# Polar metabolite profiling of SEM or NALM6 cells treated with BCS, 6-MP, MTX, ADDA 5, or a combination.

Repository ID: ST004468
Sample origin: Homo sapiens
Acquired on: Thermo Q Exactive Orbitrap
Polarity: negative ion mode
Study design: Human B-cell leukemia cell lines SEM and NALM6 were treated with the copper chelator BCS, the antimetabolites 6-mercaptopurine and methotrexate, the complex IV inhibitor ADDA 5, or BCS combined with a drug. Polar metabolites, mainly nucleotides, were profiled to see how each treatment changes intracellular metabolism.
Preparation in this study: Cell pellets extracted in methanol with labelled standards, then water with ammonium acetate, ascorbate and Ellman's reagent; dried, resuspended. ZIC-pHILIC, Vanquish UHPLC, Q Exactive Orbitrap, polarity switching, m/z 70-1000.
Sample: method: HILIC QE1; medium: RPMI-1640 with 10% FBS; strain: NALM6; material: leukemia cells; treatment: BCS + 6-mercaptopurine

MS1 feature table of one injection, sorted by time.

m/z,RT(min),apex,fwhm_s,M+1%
248.974,0.13,3.6e6,5,2
248.974,0.20,1.2e6,9,-
94.981,0.33,1.7e6,13,-
146.966,0.33,5.5e5,13,-
146.966,0.48,7.3e5,6,-
293.176,0.48,6.0e5,4,-
135.030,0.50,2.7e6,15,-
94.981,0.50,2.7e6,4,-
80.965,0.50,1.7e6,4,-
257.982,0.50,6.6e5,4,-
85.005,0.53,1.8e6,18,-
394.966,0.65,6.8e6,30,16
146.966,0.65,8.3e5,13,-
257.982,0.68,9.7e5,13,15
105.019,0.75,2.5e6,107,-
73.017,0.80,3.8e6,16,3
88.004,0.80,1.4e6,145,-
74.025,0.80,8.4e5,100,-
80.965,0.83,2.4e6,13,-
89.025,0.83,8.3e5,105,-
94.981,0.85,4.0e6,12,4
135.030,0.88,2.8e6,15,-
169.008,0.88,5.2e5,117,-
99.020,0.88,5.1e5,115,-
76.988,0.95,3.2e6,42,-
115.004,0.95,1.5e6,50,-
257.982,0.97,5.0e6,3,14
138.986,0.97,9.2e5,6,-
129.020,1.32,1.3e6,41,-
172.958,1.43,7.4e5,52,-
94.981,1.49,5.0e6,26,-
128.036,1.54,5.2e6,52,-
135.030,1.57,2.5e6,66,-
410.997,1.79,5.6e5,6,-
654.304,1.89,5.7e6,3,29
484.307,1.89,5.1e6,3,24
788.547,1.89,3.8e6,11,43
883.536,1.89,1.7e6,10,52
534.304,1.89,1.5e6,3,27
810.531,1.89,1.4e6,11,47
834.530,1.89,1.3e6,10,51
626.272,1.89,1.1e6,3,27
819.520,1.89,1.0e6,8,-
812.546,1.89,1.0e6,13,58
434.310,1.89,9.3e5,3,-
836.545,1.89,9.1e5,11,54
747.520,1.89,9.1e5,11,-
748.528,1.89,8.4e5,11,-
786.531,1.89,8.3e5,6,38
473.284,1.89,7.5e5,5,-
857.520,1.89,6.4e5,11,52
760.515,1.89,6.4e5,6,-
456.275,1.89,5.5e5,4,-
326.188,1.89,5.5e5,4,-
773.536,1.89,5.3e5,6,-
248.974,1.89,4.6e5,4,-
838.560,1.89,4.6e5,11,-
766.541,1.92,2.0e6,11,-
722.515,1.92,1.3e6,11,40
764.525,1.92,7.3e5,11,-
76.970,1.92,5.8e5,34,-
210.041,1.95,5.9e6,10,10
410.002,1.95,5.7e6,3,-
654.304,1.95,5.6e6,3,24
485.993,1.95,5.5e6,3,17
245.972,1.95,5.5e6,3,7
394.007,1.95,4.8e6,3,-
276.988,1.95,4.6e6,3,-
438.992,1.95,4.6e6,3,17
325.185,1.95,4.3e6,3,16
275.980,1.95,4.1e6,3,-
265.148,1.95,4.0e6,3,13
484.306,1.95,3.9e6,3,30
311.169,1.95,3.1e6,3,17
391.025,1.95,2.9e6,3,16
420.034,1.95,2.8e6,3,27
281.249,1.95,2.7e6,3,20
447.135,1.95,2.6e6,6,29
154.981,1.95,2.5e6,10,-
257.982,1.95,2.4e6,3,-
224.003,1.95,2.1e6,3,-
106.996,1.95,1.7e6,11,-
815.029,1.95,1.7e6,6,-
289.998,1.95,1.6e6,3,-
279.160,1.95,1.6e6,3,-
388.061,1.95,1.5e6,3,-
94.114,1.95,1.5e6,8,-
506.979,1.95,1.3e6,5,-
297.154,1.95,1.3e6,3,-
94.113,1.95,1.3e6,8,-
341.061,1.95,1.2e6,3,-
534.304,1.95,1.2e6,4,-
339.201,1.95,1.2e6,3,-
410.997,1.95,1.2e6,3,43
268.983,1.95,1.2e6,3,-
305.993,1.95,1.1e6,4,-
248.080,1.95,1.1e6,3,-
233.972,1.95,1.0e6,4,-
242.177,1.95,1.0e6,3,-
878.973,1.95,1.0e6,8,-
241.218,1.95,1.0e6,3,-
382.998,1.95,1.0e6,3,-
416.948,1.95,1.0e6,3,-
395.001,1.95,9.8e5,6,43
410.981,1.95,9.3e5,3,-
312.291,1.95,9.3e5,4,-
363.978,1.95,9.0e5,3,-
482.756,1.95,8.5e5,4,-
185.987,1.95,8.5e5,26,-
434.309,1.95,8.2e5,3,-
334.001,1.95,8.1e5,3,-
269.212,1.95,8.1e5,3,-
303.233,1.95,8.1e5,3,33
626.272,1.95,7.9e5,4,-
269.249,1.95,7.5e5,3,-
201.982,1.95,7.4e5,16,-
200.974,1.95,7.2e5,6,-
456.274,1.95,6.9e5,4,-
217.977,1.95,6.9e5,5,-
198.005,1.95,6.8e5,26,-
750.546,1.95,6.6e5,11,-
287.983,1.95,6.6e5,6,-
426.987,1.95,6.6e5,5,-
233.057,1.95,6.3e5,5,-
297.244,1.95,6.3e5,4,-
282.281,1.95,5.8e5,4,-
96.960,1.95,5.6e5,16,-
230.994,1.95,5.4e5,3,-
277.976,1.95,5.4e5,3,-
261.967,1.95,5.2e5,3,-
96.970,1.95,5.0e5,36,-
298.943,1.95,5.0e5,4,-
154.994,1.95,5.0e5,8,-
689.153,1.95,4.8e5,4,-
156.996,1.95,4.6e5,6,-
635.971,1.95,4.6e5,6,-
682.012,1.97,1.3e6,5,-
352.982,1.97,8.0e5,11,-
698.008,1.97,8.0e5,8,-
123.009,1.97,9.0e5,114,-
229.977,1.97,8.6e5,6,-
792.542,1.97,7.2e5,8,-
265.029,2.00,6.8e6,3,12
152.989,2.00,6.5e6,8,-
275.980,2.00,4.7e6,3,-
276.988,2.00,4.6e6,3,11
180.013,2.00,4.2e6,8,-
260.993,2.00,4.1e6,4,10
549.961,2.00,4.0e6,5,-
374.246,2.00,3.9e6,5,-
408.981,2.00,3.4e6,3,21
259.985,2.00,2.9e6,3,-
224.003,2.00,2.8e6,3,-
379.028,2.00,2.8e6,3,-
820.573,2.00,2.3e6,8,50
227.202,2.00,2.3e6,4,-
212.002,2.00,2.1e6,8,-
199.171,2.00,1.9e6,11,-
168.966,2.00,1.8e6,6,-
277.181,2.00,1.8e6,6,-
279.160,2.00,1.7e6,3,-
336.022,2.00,1.7e6,3,-
185.969,2.00,1.6e6,8,-
110.991,2.00,1.6e6,13,-
379.040,2.00,1.5e6,3,-
168.984,2.00,1.3e6,27,-
179.017,2.00,1.3e6,6,-
94.754,2.00,1.2e6,8,-
122.991,2.00,1.2e6,10,-
239.129,2.00,1.2e6,4,-
138.986,2.00,1.1e6,14,-
305.019,2.00,1.1e6,3,-
423.036,2.00,1.1e6,6,-
842.556,2.00,1.1e6,6,-
290.991,2.00,1.1e6,9,-
482.256,2.00,1.1e6,6,37
154.996,2.00,1.0e6,6,-
379.046,2.00,9.7e5,3,-
151.981,2.00,9.6e5,8,-
105.751,2.00,9.4e5,8,-
251.096,2.00,9.1e5,4,-
767.544,2.00,8.9e5,11,-
846.588,2.00,8.4e5,8,-
868.573,2.00,7.9e5,8,-
253.218,2.00,7.8e5,4,-
316.011,2.00,7.5e5,4,-
107.991,2.00,7.4e5,6,-
337.014,2.00,7.4e5,12,-
396.961,2.00,7.4e5,3,-
225.010,2.00,7.1e5,3,-
182.028,2.00,7.1e5,8,-
818.557,2.00,6.8e5,8,-
230.994,2.00,6.8e5,4,-
289.024,2.00,6.8e5,6,-
321.002,2.00,6.7e5,3,-
271.229,2.00,6.6e5,6,-
870.587,2.00,6.4e5,8,-
81.046,2.00,6.3e5,35,-
318.998,2.00,6.3e5,11,-
229.987,2.00,5.4e5,5,-
